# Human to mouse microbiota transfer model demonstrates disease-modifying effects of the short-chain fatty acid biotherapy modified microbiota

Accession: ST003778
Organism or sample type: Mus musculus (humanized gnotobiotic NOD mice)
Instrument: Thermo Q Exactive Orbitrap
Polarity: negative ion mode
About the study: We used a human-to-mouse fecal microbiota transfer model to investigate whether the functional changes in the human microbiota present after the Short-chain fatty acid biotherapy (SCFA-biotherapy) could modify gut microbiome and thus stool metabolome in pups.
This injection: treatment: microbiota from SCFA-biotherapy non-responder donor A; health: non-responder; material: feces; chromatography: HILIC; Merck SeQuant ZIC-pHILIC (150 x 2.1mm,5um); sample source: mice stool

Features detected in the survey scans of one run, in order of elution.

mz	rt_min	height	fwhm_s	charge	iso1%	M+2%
106.0409	0.19	8.7e5	7	-	-	-
96.9696	0.30	2.1e5	9	-	-	-
106.0409	0.38	9.5e5	6	-	-	-
96.9696	0.46	2.2e5	16	-	-	-
106.0409	0.73	1.5e6	4	1	4	-
109.0406	0.73	3.2e5	4	-	-	-
107.0361	0.73	3.0e5	4	-	-	-
145.0515	0.73	2.1e5	4	-	-	-
96.9696	1.22	2.3e5	44	-	-	-
96.9696	1.41	2.1e5	8	-	-	-
96.9696	1.63	2.4e5	27	-	-	-
106.0409	1.94	1.1e6	8	1	6	-
107.0361	1.94	2.6e5	7	-	-	-
96.9696	2.07	2.3e5	8	-	-	-
96.9696	2.12	2.2e5	6	-	-	-
106.0409	2.36	1.3e6	7	-	-	-
107.0362	2.36	2.8e5	4	-	-	-
109.0406	2.36	2.8e5	20	-	-	-
106.0410	2.64	7.2e5	10	-	-	-
96.9697	2.66	2.4e5	45	-	-	-
487.3053	2.92	8.2e5	12	1	28	39
713.4730	2.93	2.6e5	8	1	34	39
474.7592	3.03	4.2e5	7	-	-	-
96.1693	3.03	2.6e5	6	-	-	-
451.8446	3.03	2.6e5	4	-	-	-
485.2482	3.03	2.1e5	7	-	-	-
109.0406	3.04	7.3e5	5	-	-	-
163.0622	3.04	4.8e5	5	-	-	-
145.0516	3.04	4.5e5	6	-	-	-
917.6404	3.04	2.2e5	7	-	-	-
314.2248	3.04	2.1e5	5	-	-	-
923.5044	3.06	1.5e6	16	-	-	-
531.6384	3.06	3.0e5	6	-	-	-
495.3491	3.07	1.4e6	11	1	40	-
617.4645	3.07	8.4e5	12	-	-	-
715.5094	3.07	5.1e5	10	-	-	-
326.7269	3.07	4.3e5	10	-	-	-
551.4674	3.07	3.9e5	8	-	-	-
627.4421	3.07	3.6e5	6	-	-	-
116.3253	3.07	2.1e5	6	-	-	-
116.4543	3.07	2.1e5	6	-	-	-
738.5069	3.09	2.0e6	16	-	-	-
566.4787	3.09	1.3e6	14	-	-	-
565.3503	3.09	6.3e5	7	-	-	-
571.4369	3.09	4.0e5	5	-	-	-
473.2798	3.09	3.0e5	7	-	-	-
552.4633	3.10	1.5e6	10	1	21	-
465.3723	3.10	9.9e5	5	-	-	-
924.5080	3.10	6.5e5	13	-	-	-
460.2414	3.10	6.1e5	6	-	-	-
313.2176	3.10	5.1e5	6	-	-	-
423.7351	3.10	4.1e5	8	-	-	-
279.7343	3.10	3.1e5	7	-	-	-
573.4515	3.12	1.6e6	14	-	-	-
660.3571	3.12	1.2e6	10	-	-	-
449.2470	3.12	1.0e6	12	2	37	-
278.7269	3.12	6.3e5	9	-	-	-
454.3643	3.12	5.7e5	7	-	-	-
616.4603	3.13	2.4e6	17	-	-	-
588.4676	3.13	2.2e6	14	-	-	-
639.4955	3.13	2.1e6	13	-	-	-
529.6422	3.13	1.6e6	14	-	-	-
602.4443	3.13	1.2e6	15	-	-	-
448.2414	3.13	9.2e5	13	2	62	-
625.4794	3.13	8.8e5	6	-	-	-
653.4565	3.13	6.8e5	11	1	51	-
736.5152	3.13	6.5e5	10	-	-	-
294.1798	3.13	6.3e5	9	-	-	-
428.3162	3.13	5.0e5	5	-	-	-
555.3356	3.13	4.9e5	7	-	-	-
463.2890	3.15	2.3e6	16	1	37	-
740.5184	3.15	9.2e5	10	-	-	-
505.2994	3.15	8.5e5	10	-	-	-
555.4414	3.15	7.8e5	9	-	-	-
595.4917	3.15	5.9e5	7	-	-	-
89.0234	3.15	5.7e5	4	-	-	-
564.3370	3.15	5.5e5	5	-	-	-
482.3360	3.15	4.5e5	7	-	-	-
566.3515	3.16	1.9e6	13	-	-	-
557.4561	3.16	1.7e6	12	1	43	-
567.4625	3.16	1.2e6	10	-	-	-
474.2562	3.16	7.6e5	12	-	-	-
535.3059	3.16	7.1e5	5	-	-	-
96.9571	3.16	4.6e5	8	-	-	-
593.4775	3.18	2.1e6	15	-	-	-
575.4622	3.18	1.6e6	13	-	-	-
94.9804	3.18	1.6e6	16	-	-	-
453.3578	3.18	1.4e6	8	2	59	-
662.4754	3.18	1.1e6	4	-	-	-
461.3279	3.18	8.7e5	5	-	-	-
481.2614	3.18	7.9e5	5	-	-	-
335.2949	3.18	6.0e5	4	-	-	-
429.3738	3.19	1.8e6	7	-	-	-
286.2226	3.21	1.7e6	8	-	-	-
415.3581	3.21	1.7e6	7	-	-	-
338.3147	3.21	1.3e6	8	-	-	-
485.3183	3.21	1.3e6	9	-	-	-
591.4624	3.22	1.5e6	12	-	-	-
537.3215	3.24	2.2e6	8	-	-	-
538.3218	3.24	1.5e6	8	-	-	-
309.1734	3.24	1.5e6	4	-	-	-
92.0656	3.27	1.2e6	7	-	-	-
339.1999	3.29	2.0e6	11	-	-	-
199.1338	3.44	2.5e6	14	-	-	-
92.0652	3.53	2.5e6	15	-	-	-
453.2308	3.68	2.1e6	6	-	-	-
480.2411	3.69	2.3e6	4	-	-	-
277.1468	3.69	2.0e6	4	-	-	-
461.3625	3.72	2.3e6	35	-	-	-
316.2572	3.72	2.3e6	14	-	-	-
312.2289	3.72	2.0e6	11	-	-	-
280.1222	3.72	1.5e6	7	-	-	-
421.2255	3.74	2.4e6	26	-	-	-
265.1475	3.77	2.3e6	15	-	-	-
294.1479	3.77	2.1e6	6	-	-	-
475.2882	3.81	1.8e6	5	-	-	-
365.3420	3.83	2.1e6	8	-	-	-
256.6213	3.84	1.6e6	5	-	-	-
262.1403	3.86	2.0e6	9	-	-	-
426.1953	3.86	1.9e6	21	-	-	-
349.6919	3.87	2.4e6	20	-	-	-
445.3323	3.87	1.9e6	5	-	-	-
477.3583	3.95	1.9e6	6	-	-	-
441.1948	3.96	2.2e6	17	-	-	-
325.2381	3.96	2.2e6	12	-	-	-
269.2117	3.96	1.3e6	12	-	-	-
473.3280	3.98	2.1e6	7	-	-	-
325.1836	3.98	2.0e6	11	-	-	-
94.9804	4.00	1.6e6	6	-	-	-
391.1797	4.01	2.0e6	9	-	-	-
469.3309	4.03	2.1e6	14	-	-	-
281.1967	4.04	2.4e6	7	-	-	-
316.6331	4.06	2.3e6	28	-	-	-
355.2852	4.07	2.4e6	44	-	-	-
225.1606	4.09	1.9e6	10	-	-	-
480.2414	4.09	1.7e6	6	-	-	-
256.2506	4.09	1.6e6	7	-	-	-
329.1065	4.10	2.2e6	8	-	-	-
494.2967	4.10	1.9e6	14	-	-	-
269.1758	4.12	2.4e6	6	-	-	-
488.2751	4.15	1.8e6	22	-	-	-
94.9804	4.16	2.0e6	13	-	-	-
479.3209	4.16	1.6e6	8	-	-	-
262.1227	4.16	1.5e6	8	-	-	-
301.1663	4.16	1.4e6	9	-	-	-
186.0809	4.18	2.3e6	9	-	-	-
254.1120	4.18	1.8e6	11	-	-	-
450.2617	4.19	2.2e6	26	-	-	-
422.2667	4.19	2.0e6	14	-	-	-
475.3417	4.19	1.9e6	10	-	-	-
278.1811	4.19	1.4e6	7	-	-	-
486.2232	4.21	1.8e6	14	-	-	-
461.2488	4.21	1.7e6	7	-	-	-
563.3210	4.21	1.5e6	12	-	-	-
510.2533	4.22	1.9e6	14	-	-	-
247.1621	4.22	1.6e6	11	-	-	-
463.3420	4.22	1.6e6	21	-	-	-
449.3266	4.24	1.7e6	10	-	-	-
304.1174	4.25	2.5e6	6	-	-	-
281.3094	4.25	2.1e6	11	-	-	-
341.1061	4.25	1.7e6	12	-	-	-
269.1759	4.25	1.7e6	11	-	-	-
242.1760	4.27	1.7e6	4	-	-	-
493.3336	4.28	2.1e6	12	-	-	-
514.2432	4.30	1.6e6	6	-	-	-
277.1567	4.31	1.8e6	17	-	-	-
619.4220	4.31	1.6e6	23	-	-	-
394.1989	4.31	1.5e6	8	-	-	-
477.3579	4.33	1.9e6	16	-	-	-
226.6135	4.33	1.7e6	14	-	-	-
245.5646	4.33	1.6e6	11	-	-	-
469.2945	4.34	2.0e6	29	-	-	-
360.1489	4.34	1.8e6	6	-	-	-
373.1683	4.34	1.7e6	5	-	-	-
483.2755	4.36	2.4e6	17	-	-	-
469.3310	4.36	2.3e6	11	-	-	-
327.2531	4.36	1.8e6	14	-	-	-
281.2073	4.36	1.6e6	9	-	-	-
172.1060	4.36	1.3e6	12	-	-	-
359.1892	4.37	2.2e6	12	-	-	-
357.1673	4.37	1.9e6	13	-	-	-
459.3762	4.37	1.7e6	8	-	-	-
524.2332	4.37	1.6e6	11	-	-	-
426.1956	4.37	1.3e6	8	-	-	-
500.2330	4.37	1.3e6	5	-	-	-
289.1124	4.39	1.9e6	5	-	-	-
264.1651	4.40	1.9e6	22	-	-	-
467.2750	4.40	1.7e6	10	-	-	-
251.2017	4.40	1.3e6	10	-	-	-
255.2602	4.42	2.0e6	5	-	-	-
277.1738	4.42	1.3e6	13	-	-	-
500.2736	4.42	1.1e6	5	-	-	-
561.3077	4.43	2.1e6	15	-	-	-
92.0654	4.43	1.2e6	15	-	-	-
438.2342	4.43	9.8e5	6	-	-	-
263.6320	4.45	2.4e6	10	-	-	-
393.2276	4.45	2.4e6	51	-	-	-
473.3290	4.45	1.7e6	9	-	-	-
281.2163	4.46	2.5e6	9	-	-	-
392.2889	4.46	2.3e6	17	-	-	-
529.2824	4.46	2.0e6	27	-	-	-
171.1388	4.46	1.8e6	31	-	-	-
527.3200	4.46	1.8e6	5	-	-	-
239.2014	4.46	1.2e6	8	-	-	-
283.6643	4.48	1.7e6	6	-	-	-
461.3632	4.48	1.6e6	6	-	-	-
469.3307	4.48	1.4e6	11	-	-	-
287.2225	4.49	2.0e6	17	-	-	-
437.2870	4.49	1.7e6	13	-	-	-
409.1899	4.51	2.2e6	8	-	-	-
395.1642	4.51	2.1e6	18	-	-	-
269.1757	4.51	2.0e6	9	-	-	-
282.1548	4.51	1.8e6	14	-	-	-
442.2806	4.51	1.8e6	10	-	-	-
314.2095	4.52	2.0e6	5	-	-	-
363.2181	4.52	1.8e6	12	-	-	-
517.2833	4.52	1.8e6	25	-	-	-
280.2199	4.52	1.7e6	14	-	-	-
283.1888	4.52	1.6e6	5	-	-	-
316.1356	4.52	1.4e6	8	-	-	-
233.1017	4.54	2.4e6	24	-	-	-
510.2527	4.55	1.5e6	7	-	-	-
243.1494	4.58	2.3e6	14	-	-	-
129.0557	4.58	1.3e6	5	-	-	-
373.2590	4.60	2.4e6	42	-	-	-
316.6333	4.60	2.3e6	21	-	-	-
941.5085	4.60	1.8e6	5	-	-	-
619.2980	4.61	2.4e6	11	-	-	-
277.1566	4.61	2.0e6	14	-	-	-
590.3061	4.61	1.9e6	25	-	-	-
390.2022	4.61	1.8e6	12	-	-	-
341.1061	4.61	1.5e6	6	-	-	-
425.2512	4.63	2.1e6	20	-	-	-
248.1416	4.66	2.4e6	34	-	-	-
450.2974	4.66	2.2e6	7	-	-	-
491.2861	4.66	2.1e6	8	-	-	-
488.3108	4.66	1.9e6	7	-	-	-
157.0870	4.66	1.9e6	7	-	-	-
369.2279	4.66	1.9e6	11	-	-	-
225.1134	4.66	1.8e6	12	-	-	-
229.1556	4.66	1.8e6	5	-	-	-
423.1754	4.66	1.6e6	6	-	-	-
330.2032	4.66	1.5e6	8	-	-	-
300.1927	4.67	2.4e6	7	-	-	-
181.5865	4.67	2.4e6	5	-	-	-
197.1182	4.67	2.2e6	14	-	-	-
601.2868	4.67	2.2e6	10	-	-	-
128.0353	4.67	2.0e6	8	-	-	-
460.2848	4.67	1.9e6	23	-	-	-
209.1182	4.67	1.8e6	4	-	-	-
441.1943	4.67	1.8e6	25	-	-	-
261.1347	4.67	1.7e6	6	-	-	-
220.0939	4.67	1.4e6	6	-	-	-
463.3051	4.67	1.4e6	25	-	-	-
317.1507	4.69	2.4e6	5	-	-	-
234.1441	4.69	2.2e6	4	-	-	-
546.2743	4.69	2.0e6	13	-	-	-
486.2234	4.69	1.9e6	10	-	-	-
224.6089	4.69	1.8e6	5	-	-	-
241.1468	4.69	1.6e6	11	-	-	-
317.1969	4.69	1.4e6	7	-	-	-
276.1390	4.70	2.2e6	10	-	-	-
425.2890	4.70	2.0e6	9	-	-	-
271.1554	4.70	1.8e6	7	-	-	-
469.2251	4.70	1.7e6	11	-	-	-
225.1606	4.73	1.5e6	14	-	-	-
309.2225	4.76	1.2e6	9	-	-	-
213.1859	4.76	1.2e6	10	-	-	-
251.0562	4.76	1.2e6	4	-	-	-
580.3240	4.76	1.0e6	5	-	-	-
447.3470	4.78	1.0e6	10	-	-	-
112.9773	4.78	5.7e5	7	-	-	-
313.1082	4.79	1.9e6	9	-	-	-
561.3067	4.81	2.0e6	10	-	-	-
480.3085	4.81	1.7e6	15	-	-	-
478.2934	4.81	1.6e6	12	-	-	-
352.1218	4.81	9.8e5	8	-	-	-
166.0542	4.81	8.4e5	7	-	-	-
242.1759	4.81	7.7e5	9	-	-	-
300.2623	4.81	7.4e5	6	-	-	-
123.9019	4.81	6.4e5	8	-	-	-
425.2480	4.82	8.1e5	9	-	-	-
283.0955	4.84	1.4e6	7	-	-	-
472.3505	4.84	1.3e6	14	-	-	-
619.4217	4.84	1.3e6	9	-	-	-
449.3265	4.85	1.3e6	13	-	-	-
584.3552	4.85	1.2e6	8	-	-	-
392.2887	4.85	1.1e6	9	-	-	-
455.3153	4.85	1.0e6	5	-	-	-
252.5727	4.87	1.3e6	14	-	-	-
329.1050	4.87	1.2e6	12	-	-	-
363.2174	4.87	1.2e6	17	-	-	-
536.2651	4.87	8.0e5	7	-	-	-
227.1547	4.88	1.2e6	9	-	-	-
235.1069	4.88	9.4e5	8	-	-	-
92.0656	4.88	6.7e5	11	-	-	-
283.1985	4.90	1.5e6	11	-	-	-
611.2554	4.90	1.1e6	13	-	-	-
425.2882	4.91	2.1e6	5	-	-	-
275.1310	4.91	1.5e6	8	-	-	-
314.2087	4.91	1.4e6	9	-	-	-
341.1062	4.91	1.3e6	13	-	-	-
461.2914	4.91	1.2e6	4	-	-	-
279.0873	4.91	9.3e5	15	-	-	-
171.1097	4.91	7.4e5	7	-	-	-
458.2756	4.93	2.0e6	6	-	-	-
592.2250	4.93	1.9e6	6	-	-	-
380.1748	4.93	1.9e6	14	-	-	-
269.1146	4.93	1.9e6	7	-	-	-
533.2625	4.93	1.7e6	5	-	-	-
248.0927	4.93	1.7e6	14	-	-	-
454.3018	4.93	1.6e6	7	-	-	-
231.5876	4.93	1.6e6	5	-	-	-
234.1440	4.93	1.5e6	5	-	-	-
405.1615	4.93	1.5e6	7	-	-	-
359.1843	4.93	1.2e6	8	-	-	-
345.1696	4.93	1.2e6	9	-	-	-
205.0993	4.93	1.2e6	5	-	-	-
402.1645	4.93	1.2e6	10	-	-	-
489.3221	4.93	1.2e6	17	-	-	-
412.2408	4.93	1.0e6	5	-	-	-
250.6728	4.93	9.9e5	5	-	-	-
291.0541	4.93	8.9e5	35	-	-	-
251.6137	4.93	8.4e5	7	-	-	-
347.2436	4.94	2.2e6	6	-	-	-
317.1508	4.94	2.1e6	5	-	-	-
219.5877	4.94	2.0e6	4	-	-	-
183.1027	4.94	2.0e6	5	-	-	-
381.1915	4.94	2.0e6	10	-	-	-
546.2745	4.94	2.0e6	6	-	-	-
393.2639	4.94	2.0e6	8	-	-	-
409.2593	4.94	2.0e6	9	-	-	-
246.1117	4.94	1.9e6	8	-	-	-
271.1551	4.94	1.9e6	6	-	-	-
225.1134	4.94	1.9e6	6	-	-	-
387.1506	4.94	1.8e6	5	-	-	-
317.1149	4.94	1.8e6	9	-	-	-
289.1656	4.94	1.7e6	6	-	-	-
293.1330	4.94	1.7e6	5	-	-	-
129.0921	4.94	1.6e6	5	-	-	-
272.6356	4.94	1.5e6	5	-	-	-
227.1033	4.94	1.5e6	4	-	-	-
193.0704	4.94	1.4e6	9	-	-	-
301.2019	4.94	1.4e6	9	-	-	-
446.1569	4.94	1.4e6	6	-	-	-
410.1940	4.94	1.4e6	16	-	-	-
214.1085	4.94	1.3e6	8	-	-	-
319.2126	4.94	1.3e6	9	-	-	-
319.1315	4.94	1.2e6	10	-	-	-
213.1133	4.94	1.2e6	6	-	-	-
417.2500	4.94	1.2e6	5	-	-	-
329.1971	4.94	1.2e6	5	-	-	-
327.1809	4.94	1.1e6	5	-	-	-
392.1822	4.94	1.1e6	14	-	-	-
180.5787	4.94	1.1e6	6	-	-	-
272.0932	4.94	1.1e6	8	-	-	-
284.1146	4.94	1.0e6	7	-	-	-
315.0988	4.94	9.9e5	7	-	-	-
265.1196	4.94	9.9e5	9	-	-	-
250.6202	4.94	9.4e5	6	-	-	-
200.0927	4.94	9.3e5	11	-	-	-
365.1967	4.94	9.0e5	9	-	-	-
395.2440	4.94	8.9e5	7	-	-	-
211.0977	4.94	8.9e5	9	-	-	-
219.6020	4.96	2.3e6	6	-	-	-
281.1399	4.96	2.3e6	6	-	-	-
266.1271	4.96	2.2e6	4	-	-	-
403.2326	4.96	2.1e6	6	-	-	-
300.1929	4.96	2.0e6	6	-	-	-
261.1344	4.96	2.0e6	6	-	-	-
203.1288	4.96	2.0e6	5	-	-	-
450.2236	4.96	1.9e6	9	-	-	-
318.1517	4.96	1.8e6	5	-	-	-
315.1817	4.96	1.7e6	6	-	-	-
253.1199	4.96	1.7e6	11	-	-	-
157.0870	4.96	1.6e6	11	-	-	-
429.2477	4.96	1.6e6	5	-	-	-
544.2585	4.96	1.4e6	17	-	-	-
209.1185	4.96	1.4e6	7	-	-	-
490.2171	4.96	1.3e6	5	-	-	-
466.2925	4.96	1.3e6	4	-	-	-
150.0974	4.96	1.1e6	5	-	-	-
404.1945	4.96	1.1e6	8	-	-	-
245.1390	4.96	1.1e6	7	-	-	-
363.2383	4.96	9.6e5	8	-	-	-
261.1704	4.96	9.5e5	5	-	-	-
237.1243	4.96	9.4e5	27	-	-	-
239.1035	4.96	9.3e5	5	-	-	-
353.1963	4.96	9.2e5	7	-	-	-
399.2028	4.96	8.9e5	5	-	-	-
364.1869	4.96	8.7e5	7	-	-	-
154.0623	4.96	8.4e5	12	-	-	-
275.1865	4.96	8.1e5	8	-	-	-
277.1224	4.96	7.8e5	5	-	-	-
303.0900	4.97	2.4e6	34	-	-	-
401.2170	4.97	2.4e6	7	-	-	-
393.1672	4.97	2.3e6	10	-	-	-
325.1407	4.97	2.0e6	11	-	-	-
201.1132	4.97	1.3e6	5	-	-	-
465.2353	4.97	1.3e6	9	-	-	-
